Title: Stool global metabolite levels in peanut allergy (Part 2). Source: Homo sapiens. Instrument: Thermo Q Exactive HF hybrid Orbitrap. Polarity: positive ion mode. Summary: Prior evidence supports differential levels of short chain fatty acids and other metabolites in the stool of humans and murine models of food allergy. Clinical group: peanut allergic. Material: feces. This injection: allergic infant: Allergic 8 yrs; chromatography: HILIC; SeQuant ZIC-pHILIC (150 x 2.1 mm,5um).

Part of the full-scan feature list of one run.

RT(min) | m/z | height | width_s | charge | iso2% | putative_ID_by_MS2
0.16 | 83.0611 | 2.0e6 | 9 | 1 | - |
0.21 | 100.0763 | 3.1e6 | 18 | 1 | - |
0.27 | 114.0918 | 2.0e6 | 148 | 1 | 1 |
1.72 | 144.9824 | 1.4e6 | 147 | - | - |
2.03 | 89.1080 | 1.3e6 | 144 | 1 | - |
2.38 | 128.9538 | 2.3e6 | 143 | 1 | - |
2.40 | 135.1018 | 1.4e6 | 140 | 1 | - |
2.43 | 80.0502 | 3.4e6 | 160 | 1 | - |
2.54 | 212.0953 | 4.4e6 | 136 | 1 | 1 |
2.74 | 440.3353 | 1.2e6 | 15 | - | - |
2.74 | 129.0547 | 1.0e6 | 15 | - | - |
2.74 | 398.4726 | 9.4e5 | 7 | - | - |
2.78 | 398.3267 | 3.4e8 | 19 | 1 | 2 | C23H44NO4+
2.78 | 388.3423 | 1.2e8 | 15 | 1 | 1 |
2.78 | 371.3157 | 9.1e7 | 15 | 1 | 1 |
2.78 | 303.2683 | 6.1e7 | 21 | 1 | - |
2.78 | 381.3002 | 4.2e6 | 17 | 1 | - | C23H41O4+
2.78 | 394.2963 | 3.7e6 | 17 | 1 | - |
2.78 | 363.2893 | 3.1e6 | 19 | 1 | - |
2.78 | 366.3737 | 2.1e6 | 15 | 1 | - |
2.78 | 442.3542 | 1.8e6 | 15 | 1 | - |
2.78 | 101.0603 | 1.4e6 | 14 | - | - |
2.78 | 362.3422 | 1.1e6 | 17 | 1 | - |
2.78 | 486.3587 | 1.0e6 | 16 | 1 | - |
2.78 | 364.3581 | 9.9e5 | 15 | 1 | - |
2.78 | 416.3375 | 8.7e5 | 17 | 1 | - |
2.81 | 383.3162 | 2.8e6 | 17 | 1 | - |
2.81 | 442.3511 | 1.7e6 | 19 | 1 | - |
2.81 | 440.3389 | 1.2e6 | 16 | 1 | - |
2.81 | 398.1825 | 1.0e6 | 11 | 1 | - |
2.81 | 415.3234 | 8.9e5 | 17 | - | - |
2.84 | 450.3565 | 2.6e6 | 19 | 1 | - |
2.84 | 305.2836 | 1.6e6 | 13 | 1 | - |
2.84 | 335.2587 | 9.4e5 | 27 | 1 | - |
2.87 | 379.2845 | 4.5e7 | 19 | 1 | 1 | C23H39O4+
2.87 | 396.3115 | 4.4e7 | 19 | 1 | - |
2.87 | 301.2529 | 3.4e7 | 19 | 1 | - |
2.87 | 174.1280 | 1.5e7 | 15 | 1 | - | 2,2,4-Trimethyl-1,2-dihydroquinoline, C12H15N [M+H]+
2.87 | 361.2739 | 1.1e7 | 15 | 1 | - | C23H37O3+
2.87 | 316.2850 | 6.5e6 | 15 | 1 | 3 | C18H38NO3+
2.87 | 338.3419 | 5.9e6 | 19 | 1 | - |
2.87 | 400.3420 | 5.1e6 | 19 | 1 | - |
2.87 | 452.3739 | 4.4e6 | 17 | 1 | 4 | C27H50NO4+
2.87 | 414.3213 | 3.7e6 | 17 | 1 | - | C23H44NO5+
2.87 | 370.2958 | 3.4e6 | 21 | - | - |
2.87 | 519.3429 | 2.7e6 | 13 | 1 | - |
2.87 | 438.3582 | 2.4e6 | 19 | 1 | - |
2.87 | 386.2905 | 2.1e6 | 21 | 1 | - |
2.87 | 275.2372 | 1.7e6 | 19 | 1 | - |
2.87 | 312.3260 | 1.7e6 | 19 | - | - |
2.87 | 403.2811 | 1.7e6 | 21 | 1 | 19 |
2.87 | 305.2846 | 1.5e6 | 19 | 1 | - |
2.87 | 132.1023 | 1.5e6 | 17 | - | - |
2.87 | 285.2580 | 1.5e6 | 19 | 1 | - |
2.87 | 326.3050 | 1.5e6 | 19 | 1 | - |
2.87 | 353.2688 | 1.4e6 | 21 | 1 | - |
2.87 | 335.2574 | 1.2e6 | 13 | 1 | - |
2.87 | 412.3054 | 1.1e6 | 13 | 1 | - |
2.87 | 310.3107 | 1.0e6 | 13 | 1 | - |
2.87 | 395.2801 | 1.0e6 | 13 | - | - |
2.87 | 347.2482 | 9.4e5 | 15 | 1 | - |
2.87 | 398.4686 | 9.3e5 | 15 | 1 | - |
2.90 | 321.2790 | 1.6e7 | 25 | 1 | 1 |
2.90 | 355.2848 | 7.4e6 | 19 | 1 | 2 | C21H39O4+
2.90 | 319.2635 | 6.0e6 | 21 | 1 | - |
2.90 | 277.2528 | 5.9e6 | 19 | 1 | - |
2.90 | 372.3114 | 4.6e6 | 21 | 1 | - | C21H42NO4+
2.90 | 284.2950 | 4.4e6 | 17 | 1 | - |
2.90 | 299.2585 | 3.3e6 | 17 | 1 | - |
2.90 | 337.2741 | 2.6e6 | 23 | 1 | - |
2.90 | 365.3055 | 2.2e6 | 19 | 1 | - |
2.90 | 450.3592 | 2.1e6 | 19 | 1 | - |
2.90 | 317.2481 | 2.0e6 | 21 | 1 | - |
2.90 | 374.3268 | 1.8e6 | 13 | 1 | - |
2.90 | 339.2898 | 1.7e6 | 23 | 1 | - |
2.90 | 388.3072 | 1.5e6 | 21 | - | - |
2.90 | 312.3268 | 1.5e6 | 12 | - | - |
2.90 | 326.3062 | 1.4e6 | 21 | 1 | - |
2.90 | 323.2947 | 1.3e6 | 21 | 1 | - |
2.90 | 318.3009 | 1.3e6 | 14 | 1 | - |
2.90 | 295.2637 | 1.2e6 | 23 | 1 | - |
2.90 | 428.3011 | 1.1e6 | 17 | 1 | - |
2.90 | 357.3006 | 9.9e5 | 21 | 1 | - |
2.90 | 329.2685 | 9.2e5 | 23 | - | - |
2.90 | 393.2871 | 9.0e5 | 14 | - | - |
2.90 | 461.3362 | 8.7e5 | 17 | 1 | - |
2.90 | 350.3057 | 8.4e5 | 17 | 1 | - |
2.93 | 430.3176 | 2.4e6 | 19 | 1 | - |
2.93 | 436.3432 | 2.1e6 | 17 | 1 | - |
2.93 | 328.3217 | 1.9e6 | 19 | 1 | - |
2.93 | 327.2533 | 1.8e6 | 18 | 1 | - |
2.93 | 356.3166 | 1.4e6 | 21 | 1 | - |
2.93 | 311.2580 | 1.2e6 | 23 | 1 | - |
2.93 | 341.3054 | 1.1e6 | 23 | 1 | - |
2.93 | 336.2905 | 1.1e6 | 18 | 1 | - |
2.97 | 410.3263 | 2.4e6 | 18 | 1 | - |
2.97 | 297.2433 | 1.1e6 | 16 | 1 | 44 |
3.00 | 331.2172 | 9.8e6 | 18 | 1 | - |
3.00 | 300.2902 | 4.2e6 | 18 | 1 | - |
3.00 | 309.2426 | 3.4e6 | 18 | 1 | - |
3.00 | 344.2801 | 3.0e6 | 18 | 1 | - | C19H38NO4+
3.03 | 404.2071 | 1.0e7 | 14 | 1 | 3 | C22H30NO6+
3.03 | 387.1806 | 1.8e6 | 18 | 1 | - |
3.10 | 300.1599 | 1.2e7 | 14 | 1 | - |
3.13 | 286.1441 | 1.8e6 | 15 | 1 | - | Piperine, C17H19NO3 [M+H]+
3.20 | 225.1965 | 5.8e6 | 11 | 1 | - | Dicyclohexylurea, C13H24N2O [M+H]+
3.20 | 216.1598 | 3.9e6 | 9 | 1 | - | C11H22NO3+
3.20 | 408.3115 | 3.7e6 | 17 | 1 | - | C24H42NO4+
3.20 | 319.1658 | 3.6e6 | 10 | 1 | - |
3.20 | 250.1440 | 1.3e6 | 13 | 1 | - |
3.20 | 187.1268 | 1.0e6 | 11 | - | - |
3.23 | 229.1437 | 3.0e6 | 9 | 1 | - |
3.23 | 246.1704 | 2.1e6 | 11 | - | - | C12H24NO4+
3.23 | 338.3059 | 1.8e6 | 26 | 1 | - | C21H40NO2+
3.23 | 391.2852 | 1.8e6 | 15 | 1 | - |
3.23 | 212.1286 | 1.3e6 | 11 | - | - |
3.23 | 460.2919 | 1.2e6 | 18 | 2 | - |
3.26 | 213.1600 | 2.9e7 | 12 | 1 | - | C11H21N2O2+
3.26 | 438.2807 | 1.9e6 | 16 | 2 | - |
3.26 | 460.2952 | 9.9e5 | 22 | 2 | - |
3.26 | 337.2124 | 9.2e5 | 12 | 1 | - |
3.28 | 171.1494 | 1.6e7 | 12 | 1 | - | C9H19N2O+
3.28 | 236.1285 | 1.4e6 | 12 | 1 | - |
3.31 | 416.2680 | 2.1e6 | 14 | 2 | - |
3.31 | 394.2546 | 1.7e6 | 16 | 2 | - |
3.31 | 476.3082 | 1.2e6 | 12 | 1 | - |
3.31 | 422.3120 | 1.2e6 | 10 | 1 | - |
3.31 | 520.3357 | 1.0e6 | 12 | 1 | - |
3.31 | 564.3614 | 9.6e5 | 16 | 1 | - |
3.34 | 597.3641 | 3.2e7 | 12 | 1 | 2 |
3.34 | 303.1706 | 1.3e6 | 12 | 1 | - |
3.34 | 476.3058 | 1.2e6 | 14 | 1 | - |
3.34 | 279.1707 | 1.1e6 | 14 | 1 | - |
3.34 | 520.3323 | 1.0e6 | 14 | 1 | - |
3.37 | 595.3499 | 1.1e8 | 14 | 1 | - |
3.37 | 410.3268 | 1.5e7 | 12 | 1 | 1 | C24H44NO4+
3.37 | 202.1440 | 1.0e7 | 11 | 1 | - | C10H20NO3+
3.37 | 357.2793 | 2.4e6 | 12 | 1 | - |
3.37 | 432.2821 | 1.2e6 | 12 | 1 | - |
3.40 | 307.2017 | 7.7e7 | 13 | 1 | 1 | C17H27N2O3+
3.40 | 221.0745 | 4.1e6 | 13 | 1 | - |
3.40 | 432.2797 | 1.3e6 | 12 | 1 | - |
3.43 | 593.3355 | 6.1e6 | 13 | 1 | - |
3.43 | 388.2537 | 8.4e5 | 13 | 1 | - |
3.46 | 305.1863 | 2.6e7 | 9 | 1 | - |
3.46 | 245.1862 | 9.4e6 | 9 | 1 | - |
3.46 | 180.1021 | 6.2e6 | 9 | 1 | - | C10H14NO2+
3.46 | 344.2282 | 1.3e6 | 11 | - | - | C14H30O8 [M+NH4]+
3.49 | 222.1128 | 2.6e6 | 9 | 1 | - |
3.49 | 157.1339 | 2.3e6 | 9 | - | - |
3.49 | 220.1006 | 1.1e6 | 13 | - | - |
3.49 | 339.1926 | 9.8e5 | 11 | 1 | - | C17H27N2O5+
3.49 | 265.1550 | 8.5e5 | 9 | 1 | - |
3.53 | 184.0607 | 1.3e7 | 11 | 1 | - |
3.53 | 321.1813 | 5.2e6 | 9 | 1 | - |
3.53 | 300.2023 | 3.1e6 | 7 | - | - | C12H26O7 [M+NH4]+
3.53 | 339.1911 | 1.1e6 | 13 | 1 | - | C17H27N2O5+
3.53 | 319.1661 | 9.7e5 | 9 | 1 | - |
3.53 | 244.1549 | 9.3e5 | 9 | - | - |
3.55 | 231.1707 | 1.7e7 | 11 | 1 | - |
3.55 | 188.1284 | 1.7e7 | 13 | 1 | - | C9H18NO3+
3.55 | 256.1758 | 2.3e6 | 8 | - | - |
3.55 | 209.1289 | 1.3e6 | 10 | 1 | - |
3.59 | 208.0972 | 3.8e6 | 17 | 1 | - | N-acetylphenylalanine, C11H13NO3 [M+H]+
3.59 | 325.1762 | 2.8e6 | 12 | 1 | - | C16H25N2O5+
3.59 | 323.1970 | 2.3e6 | 10 | 1 | 4 | C17H27N2O4+
3.59 | 229.1440 | 1.5e6 | 14 | 1 | - |
3.59 | 309.1814 | 1.4e6 | 8 | 1 | - |
3.59 | 182.0817 | 1.2e6 | 14 | - | - |
3.59 | 206.0850 | 1.0e6 | 23 | - | - |
3.62 | 211.1333 | 1.3e6 | 24 | 1 | - |
3.62 | 228.1233 | 1.1e6 | 33 | - | - | C11H18NO4+
3.68 | 158.1178 | 4.5e7 | 17 | 1 | - | C8H16NO2+
3.71 | 146.0603 | 2.3e6 | 12 | - | - |
3.71 | 140.1073 | 1.9e6 | 14 | 1 | - | C8H14NO+
3.73 | 239.1391 | 1.4e6 | 27 | 1 | - | C12H19N2O3+
3.73 | 136.0219 | 1.1e6 | 14 | - | - |
3.73 | 117.1027 | 1.1e6 | 12 | - | - |
3.73 | 307.2021 | 8.8e5 | 7 | - | - |
3.76 | 114.0918 | 1.3e7 | 17 | 1 | - |
3.76 | 144.0480 | 4.7e6 | 14 | 1 | 2 |
3.81 | 128.1074 | 1.1e6 | 21 | - | - | C7H14NO+
3.84 | 174.1126 | 2.0e7 | 30 | 1 | - |
3.84 | 235.1080 | 4.4e6 | 17 | 1 | - |
3.84 | 212.0954 | 4.0e6 | 21 | - | - |
3.84 | 145.0974 | 2.4e6 | 15 | 1 | - |
3.84 | 143.1182 | 1.6e6 | 12 | - | - |
3.84 | 132.1023 | 1.3e6 | 25 | - | - |
3.86 | 170.0749 | 4.6e6 | 16 | 1 | 2 |
3.86 | 238.0710 | 9.3e5 | 20 | 1 | - |
3.91 | 226.1075 | 1.4e6 | 25 | 1 | - | C11H16NO4+
3.91 | 156.1023 | 1.2e6 | 27 | 1 | - |
3.97 | 144.1020 | 1.2e7 | 18 | 1 | - |
4.00 | 100.0942 | 2.1e6 | 5 | - | - |
4.02 | 254.1495 | 8.6e5 | 31 | 1 | - |
4.07 | 100.0941 | 3.1e6 | 5 | 1 | - |
4.07 | 141.1025 | 1.2e6 | 12 | - | - |
4.09 | 231.1709 | 9.7e5 | 7 | - | - | C11H23N2O3+
4.11 | 200.1475 | 4.5e6 | 13 | - | - |
4.13 | 100.0762 | 5.7e8 | 11 | 1 | - |
4.17 | 199.1440 | 7.4e7 | 13 | - | - |
4.17 | 100.0579 | 3.6e6 | 5 | 1 | - |
4.17 | 100.0945 | 3.5e6 | 14 | - | - |
4.22 | 100.0583 | 2.9e6 | 4 | - | - |
4.26 | 100.0578 | 2.6e6 | 9 | - | - |
4.28 | 100.0590 | 1.3e6 | 5 | - | - |
4.37 | 96.0450 | 2.7e6 | 12 | 1 | - |
4.37 | 100.0943 | 1.8e6 | 6 | - | - |
4.39 | 181.0722 | 2.6e6 | 21 | 1 | - |
4.41 | 217.1549 | 4.5e6 | 27 | 1 | - |
4.45 | 226.1078 | 1.2e6 | 42 | - | - |
4.52 | 88.0764 | 1.2e6 | 18 | - | - |
4.54 | 131.0818 | 1.2e7 | 19 | 1 | - |
4.54 | 140.0344 | 5.9e6 | 25 | 1 | - |
4.56 | 89.0716 | 6.2e6 | 18 | 1 | - |
4.56 | 192.0691 | 4.4e6 | 31 | - | - |
4.64 | 144.9824 | 3.4e6 | 18 | - | - |
4.66 | 146.9807 | 1.2e6 | 14 | - | - |
4.68 | 130.0867 | 1.8e6 | 19 | - | - |
4.81 | 212.0953 | 4.6e6 | 29 | - | - |
4.83 | 160.0970 | 1.1e7 | 41 | 1 | - |
4.83 | 200.0920 | 6.9e6 | 40 | 1 | - |
4.83 | 114.0918 | 1.8e6 | 41 | - | - |
4.83 | 135.1020 | 9.2e5 | 40 | - | - |
4.85 | 154.0977 | 4.4e6 | 23 | 1 | - |
4.85 | 151.0969 | 1.0e6 | 21 | - | - |
4.97 | 127.0505 | 1.0e7 | 18 | 1 | - |
4.97 | 203.1393 | 9.8e6 | 41 | - | - |
4.97 | 212.0952 | 4.6e6 | 35 | - | - |
4.97 | 225.1236 | 3.5e6 | 42 | - | - | C11H17N2O3+
4.97 | 235.1808 | 1.9e6 | 151 | - | - | C14H23N2O+
4.97 | 172.0972 | 1.6e6 | 37 | 1 | - |
4.97 | 213.1238 | 1.3e6 | 31 | 1 | - |
5.03 | 153.0661 | 2.9e6 | 21 | 1 | - |
5.03 | 69.0456 | 1.0e6 | 14 | - | - |
5.18 | 146.0814 | 3.6e6 | 50 | - | - |
5.18 | 102.0919 | 3.1e6 | 30 | - | - |
5.24 | 116.0710 | 8.8e6 | 19 | 1 | - |
5.26 | 202.1804 | 7.3e6 | 31 | 1 | - |
5.26 | 255.1454 | 2.5e6 | 20 | 1 | - | C11H19N4O3+
5.28 | 184.0973 | 1.1e6 | 27 | 1 | - |
5.30 | 199.1081 | 3.5e6 | 24 | 1 | - |
5.33 | 233.1499 | 4.6e6 | 41 | 1 | - |
5.33 | 192.0686 | 1.7e6 | 29 | - | - | C10H10NO3+
5.33 | 229.1551 | 1.4e6 | 54 | 1 | - |
5.33 | 226.1286 | 1.3e6 | 17 | 1 | - | C8H20NO6+
5.35 | 227.1030 | 9.3e5 | 46 | - | - |
5.37 | 230.1027 | 3.6e6 | 23 | - | - |
5.39 | 186.0764 | 5.8e6 | 30 | 1 | - |
5.51 | 196.0973 | 1.0e6 | 38 | - | - | C10H14NO3+
5.53 | 124.0397 | 3.9e7 | 25 | 1 | - |
5.56 | 192.0662 | 8.6e6 | 25 | 1 | 1 | C10H10NO3+
5.56 | 158.0814 | 7.9e6 | 33 | 1 | - |
5.56 | 240.0869 | 4.8e6 | 18 | 1 | - | C11H14NO5+
5.56 | 168.0658 | 2.9e6 | 18 | 1 | - | C8H10NO3+
5.56 | 185.0925 | 2.0e6 | 24 | 1 | - |
5.56 | 216.1234 | 1.3e6 | 35 | - | - | C10H18NO4+
5.56 | 146.0605 | 1.0e6 | 21 | - | - |
5.56 | 199.0830 | 1.0e6 | 24 | - | - |
5.56 | 242.1138 | 9.9e5 | 34 | - | - |
5.58 | 237.0875 | 1.4e6 | 23 | 1 | - | C11H13N2O4+
5.58 | 206.0817 | 1.1e6 | 17 | 1 | - | C11H12NO3+
5.65 | 186.1240 | 4.5e6 | 21 | 1 | - |
5.65 | 113.0714 | 1.9e6 | 17 | - | - |
5.65 | 190.1441 | 1.6e6 | 24 | 1 | - |
5.65 | 248.1496 | 1.6e6 | 47 | - | - | C11H22NO5+
5.65 | 104.0712 | 9.1e5 | 52 | - | - |
5.67 | 212.0954 | 5.2e6 | 17 | - | - |
5.67 | 133.0975 | 2.7e6 | 16 | - | - |
5.72 | 169.0611 | 4.6e6 | 19 | 1 | - | C7H9N2O3+
5.72 | 213.0986 | 2.3e6 | 26 | - | - |
5.72 | 152.0346 | 1.6e6 | 16 | - | - |
5.72 | 212.1029 | 1.5e6 | 26 | - | - |
5.74 | 204.1235 | 9.7e5 | 62 | - | - | C9H18NO4+
5.79 | 88.0764 | 1.8e6 | 30 | - | - |
5.79 | 181.1074 | 1.5e6 | 18 | 1 | - |
5.81 | 113.0350 | 5.7e6 | 15 | 1 | - |
5.81 | 170.0815 | 2.9e6 | 29 | 1 | - | C8H12NO3+
5.87 | 178.1076 | 5.4e6 | 22 | 1 | - | C7H16NO4+
5.87 | 224.0921 | 3.6e6 | 25 | - | - |
5.89 | 155.0817 | 4.6e6 | 29 | 1 | - | C7H11N2O2+
5.93 | 116.0711 | 2.7e6 | 18 | - | - |
5.98 | 134.0816 | 1.0e6 | 17 | - | - |
6.04 | 189.1236 | 1.0e7 | 39 | 1 | - |
6.04 | 154.0501 | 7.2e6 | 22 | 1 | - |
6.04 | 188.0920 | 6.0e6 | 33 | 1 | 4 |
6.04 | 264.1444 | 5.0e6 | 27 | 1 | 2 | C11H22NO6+
6.04 | 178.0536 | 1.8e6 | 22 | - | - |
6.09 | 160.0970 | 1.4e7 | 28 | - | - |
6.11 | 100.0763 | 8.5e6 | 28 | 1 | - |
6.11 | 200.0920 | 5.8e6 | 29 | - | - |
6.13 | 80.0502 | 4.6e6 | 207 | - | - |
6.20 | 209.0649 | 4.9e6 | 18 | 1 | - |
6.20 | 144.0770 | 3.1e6 | 16 | 1 | - |
6.20 | 115.0507 | 2.1e6 | 13 | - | - |
6.22 | 187.0828 | 3.5e7 | 19 | 1 | - |
6.22 | 226.1076 | 5.9e6 | 30 | - | - |
6.24 | 229.1186 | 6.5e6 | 22 | 1 | - |
6.24 | 212.0953 | 6.4e6 | 27 | 1 | - | C7H18NO4S+
6.24 | 172.0971 | 3.0e6 | 36 | 1 | - | C8H14NO3+
6.24 | 223.1080 | 2.8e6 | 20 | 1 | - |
6.26 | 260.1603 | 1.2e6 | 20 | 1 | - | C11H22N3O4+
6.26 | 167.0918 | 9.0e5 | 15 | - | - |
6.29 | 220.1183 | 6.0e6 | 22 | 1 | 3 |
6.29 | 228.1234 | 1.0e6 | 27 | - | - | C11H18NO4+
6.31 | 174.0763 | 1.5e7 | 21 | 1 | - |
6.31 | 260.1610 | 1.4e6 | 28 | 1 | - | C11H22N3O4+
6.31 | 241.1185 | 9.5e5 | 24 | 1 | - |
6.33 | 144.0659 | 2.0e6 | 18 | - | - |
6.38 | 156.0659 | 1.6e6 | 16 | 1 | - |
6.38 | 212.1029 | 1.5e6 | 18 | 1 | - |
6.38 | 231.1132 | 1.1e6 | 32 | - | - |
6.40 | 245.0958 | 1.0e6 | 17 | 1 | - |
6.43 | 215.1394 | 1.4e6 | 27 | - | - |
6.46 | 136.0620 | 3.9e6 | 16 | 1 | - |
6.48 | 219.1343 | 5.1e6 | 47 | - | - |
6.50 | 218.0850 | 2.4e6 | 19 | - | - |
6.50 | 214.1078 | 9.7e5 | 30 | - | - |
6.55 | 148.0971 | 2.9e6 | 16 | 1 | - |
6.55 | 213.0874 | 2.9e6 | 16 | - | - | C9H13N2O4+
6.55 | 164.0921 | 1.6e6 | 19 | 1 | - | C6H14NO4+
6.55 | 203.1030 | 1.0e6 | 25 | - | - | C8H15N2O4+
6.57 | 132.0658 | 5.8e6 | 18 | 1 | - |
6.57 | 242.1026 | 3.5e6 | 15 | 1 | - |
6.57 | 244.1184 | 1.9e6 | 22 | 1 | - | C11H18NO5+
6.57 | 185.0925 | 1.2e6 | 24 | 1 | - | C8H13N2O3+
6.57 | 188.1649 | 1.2e6 | 20 | 1 | - |
6.57 | 208.1184 | 1.0e6 | 23 | - | - |
6.60 | 90.0556 | 9.2e5 | 18 | - | - |
6.60 | 242.1140 | 8.5e5 | 20 | - | - |
6.62 | 215.1030 | 5.4e6 | 26 | 1 | - |
6.62 | 176.1284 | 4.0e6 | 23 | 1 | - |
6.62 | 234.1341 | 2.0e6 | 19 | - | - |
6.62 | 74.0608 | 1.2e6 | 12 | - | - |
6.62 | 168.0658 | 1.2e6 | 35 | - | - |
6.62 | 199.1081 | 1.0e6 | 23 | - | - | C9H15N2O3+
6.62 | 231.1707 | 1.0e6 | 20 | - | - |
6.62 | 154.0867 | 9.4e5 | 19 | - | - | C8H12NO2+
6.62 | 242.1131 | 8.9e5 | 20 | - | - |
6.65 | 240.0868 | 3.3e6 | 13 | 1 | - | C11H14NO5+
6.65 | 171.0768 | 2.6e6 | 18 | - | - |
6.65 | 128.0710 | 2.1e6 | 17 | 1 | - | C6H10NO2+
6.67 | 166.0730 | 1.1e6 | 16 | - | - |
6.69 | 180.1233 | 3.1e6 | 12 | - | - |
6.72 | 234.1702 | 1.1e7 | 15 | 1 | - |
6.74 | 190.1076 | 9.8e6 | 20 | - | - | C8H16NO4+
6.74 | 197.0924 | 3.0e6 | 16 | 1 | - | C9H13N2O3+
6.74 | 202.1077 | 3.0e6 | 17 | 1 | - | C9H16NO4+
6.74 | 187.1081 | 9.3e5 | 44 | 1 | - |
6.76 | 146.0814 | 9.8e6 | 18 | 1 | - |
6.76 | 286.1281 | 2.0e6 | 32 | - | - | C13H20NO6+
6.76 | 208.0641 | 1.8e6 | 21 | - | - |
6.76 | 144.0658 | 1.8e6 | 17 | 1 | - |
6.76 | 275.1395 | 1.1e6 | 16 | - | - | C15H19N2O3+
6.83 | 146.1176 | 1.8e7 | 17 | 1 | - |
6.86 | 275.1383 | 9.2e5 | 21 | 1 | - | C15H19N2O3+
6.86 | 141.0352 | 8.5e5 | 10 | - | - |
6.93 | 166.1242 | 1.6e6 | 6 | - | - |
6.93 | 232.1178 | 1.2e6 | 18 | 1 | - |
6.93 | 262.1101 | 1.1e6 | 25 | - | - |
6.93 | 141.0955 | 9.6e5 | 10 | - | - |
6.96 | 165.0764 | 8.8e5 | 34 | 2 | - |
6.98 | 141.0659 | 2.2e8 | 20 | 1 | - |
6.98 | 144.1022 | 2.0e6 | 23 | - | - |
6.98 | 166.0498 | 2.0e6 | 17 | 1 | - |
6.98 | 134.0815 | 1.5e6 | 25 | - | - |
6.98 | 184.1182 | 1.2e6 | 18 | - | - | C6H18NO5+
6.98 | 117.0550 | 1.2e6 | 27 | - | - |
7.01 | 115.0870 | 1.2e7 | 14 | 1 | - |
7.01 | 166.1256 | 2.5e6 | 6 | 1 | - |
7.01 | 286.1290 | 1.5e6 | 29 | 1 | - | C13H20NO6+
7.01 | 166.0509 | 1.3e6 | 12 | 1 | - |
7.01 | 234.1340 | 1.3e6 | 30 | - | - |
7.01 | 141.0961 | 1.1e6 | 11 | - | - |
7.01 | 262.1116 | 1.0e6 | 11 | - | - |
7.01 | 217.1189 | 1.0e6 | 21 | - | - |
7.01 | 237.1605 | 8.6e5 | 22 | - | - |
7.04 | 166.0864 | 5.4e8 | 18 | 1 | - |
7.04 | 120.0810 | 7.9e7 | 18 | 1 | - |
7.04 | 176.1136 | 1.6e7 | 18 | - | - |
7.04 | 174.1126 | 3.1e6 | 18 | - | - |
7.04 | 99.0447 | 9.7e5 | 27 | - | - |
7.07 | 103.0547 | 3.3e6 | 17 | 1 | - |
7.07 | 166.1248 | 2.5e6 | 10 | 1 | - |
7.09 | 164.0744 | 1.7e6 | 18 | - | - |
7.11 | 162.0764 | 1.5e6 | 23 | - | - |
7.13 | 262.1650 | 9.8e5 | 27 | 1 | - | C12H24NO5+
7.13 | 205.1186 | 8.6e5 | 25 | - | - |
7.16 | 182.1026 | 4.1e6 | 32 | - | - |
7.16 | 210.1127 | 3.8e6 | 19 | 1 | - |
7.16 | 262.1656 | 1.1e6 | 13 | 1 | - | C12H24NO5+
7.16 | 258.1555 | 1.0e6 | 23 | - | - | C9H24NO7+
7.16 | 268.1170 | 9.8e5 | 22 | - | - |
7.16 | 308.1092 | 9.5e5 | 16 | - | - |
7.16 | 263.1111 | 9.5e5 | 24 | - | - |
7.18 | 265.1546 | 8.3e6 | 20 | 1 | - | C14H21N2O3+
7.18 | 250.1287 | 3.0e6 | 21 | 1 | - | C10H20NO6+
7.18 | 241.1282 | 1.9e6 | 19 | - | - |
7.18 | 235.1809 | 1.5e6 | 23 | 1 | - | C14H23N2O+
7.18 | 263.1093 | 1.1e6 | 16 | - | - |
